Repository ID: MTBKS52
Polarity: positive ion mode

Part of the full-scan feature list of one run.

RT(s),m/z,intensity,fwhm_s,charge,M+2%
996,182.974,1.2e1,6,-,-
996,105.957,1.1e1,4,-,-
996,112.020,3.1e1,8,-,-
996,551.528,1.8e1,4,-,-
996,658.648,1.6e1,3,-,-
996,584.603,1.3e1,3,-,-
996,688.680,1.3e1,4,-,-
996,494.831,7.1e0,8,-,-
997,594.604,4.2e1,9,-,-
997,596.609,3.5e1,4,-,-
997,143.964,2.3e1,4,-,-
997,554.568,2.3e1,4,-,-
997,607.590,2.2e1,4,-,-
997,927.258,1.0e1,5,-,-
997,675.657,9.5e0,5,-,-
998,338.342,3.4e1,7,-,-
998,182.192,2.7e1,26,-,-
998,562.527,2.4e1,5,-,-
998,560.515,1.8e1,9,-,-
998,157.089,1.6e1,4,-,-
998,336.330,6.1e0,4,-,-
998,588.540,2.1e1,5,-,-
999,496.500,1.2e1,5,-,-
999,606.605,3.3e1,5,-,-
999,619.601,1.3e1,7,-,-
999,102.097,1.1e1,5,-,-
1000,150.032,1.1e1,5,-,-
1000,566.568,3.1e1,3,-,-
1000,184.988,2.1e1,2,-,-
1000,751.533,7.1e0,4,-,-
1001,522.495,1.8e1,7,-,-
1001,551.548,1.6e1,5,-,-
1001,589.552,2.2e1,3,-,-
1001,686.650,1.4e1,5,-,-
1001,624.661,1.3e1,5,-,-
1002,371.318,5.0e1,4,-,-
1002,664.682,2.1e1,7,-,-
1002,143.960,1.3e1,5,-,-
1002,140.999,1.1e1,6,-,-
1002,183.193,7.1e0,5,-,-
1002,594.587,3.4e1,4,-,-
1002,136.028,1.1e1,4,-,-
1002,547.496,1.1e1,4,-,-
1002,585.509,9.1e0,5,-,-
1003,622.632,3.2e1,3,-,-
1003,273.174,3.0e1,6,-,-
1003,578.569,2.6e1,3,-,-
1003,665.663,1.2e1,5,-,-
1003,147.937,1.1e1,4,-,-
1003,102.130,3.6e1,28,-,-
1003,592.587,3.3e1,7,-,-
1003,550.527,2.4e1,3,-,-
1003,629.556,1.2e1,5,-,-
1003,100.512,1.0e1,4,-,-
1004,576.551,2.6e1,3,-,-
1004,607.613,1.4e1,9,-,-
1004,528.546,1.2e1,4,-,-
1004,359.238,1.0e1,6,-,-
1004,510.505,1.8e1,3,-,-
1004,170.098,1.2e1,8,-,-
1004,519.304,6.1e0,6,-,-
1005,540.547,2.6e1,7,-,-
1005,566.553,2.0e1,4,-,-
1005,617.573,1.7e1,5,-,-
1005,674.654,1.7e1,3,-,-
1005,184.985,1.2e1,5,-,-
1005,521.493,1.2e1,6,-,-
1005,549.521,1.0e1,4,-,-
1005,718.728,8.1e0,4,-,-
1005,338.350,4.3e1,7,-,-
1005,564.554,3.5e1,12,-,-
1005,604.575,3.3e1,6,-,-
1005,646.633,2.7e1,5,-,-
1005,141.958,8.8e0,5,-,-
1006,620.608,3.0e1,10,-,-
1006,568.576,3.0e1,3,-,-
1006,634.621,2.9e1,7,-,-
1006,392.298,2.3e1,5,-,-
1006,633.605,2.1e1,3,-,-
1006,656.614,1.1e1,4,-,-
1006,769.622,6.2e0,4,-,-
1006,618.599,3.2e1,6,-,-
1006,560.535,1.4e1,4,-,-
1007,102.133,3.4e1,6,-,-
1007,582.605,3.0e1,6,-,-
1007,548.523,2.2e1,7,-,-
1007,550.184,1.9e1,6,-,-
1007,663.644,1.8e1,3,-,-
1007,139.989,1.1e1,4,-,-
1007,541.118,5.0e1,4,-,-
1007,608.612,3.8e1,13,-,-
1007,602.563,2.3e1,7,-,-
1007,630.614,2.1e1,6,-,-
1007,217.108,2.1e1,4,-,-
1007,577.555,1.6e1,4,-,-
1007,158.969,1.1e1,6,-,-
1007,124.085,1.0e1,7,-,-
1007,509.486,1.0e1,6,-,-
1008,550.537,2.9e1,6,-,-
1008,551.546,2.0e1,4,-,-
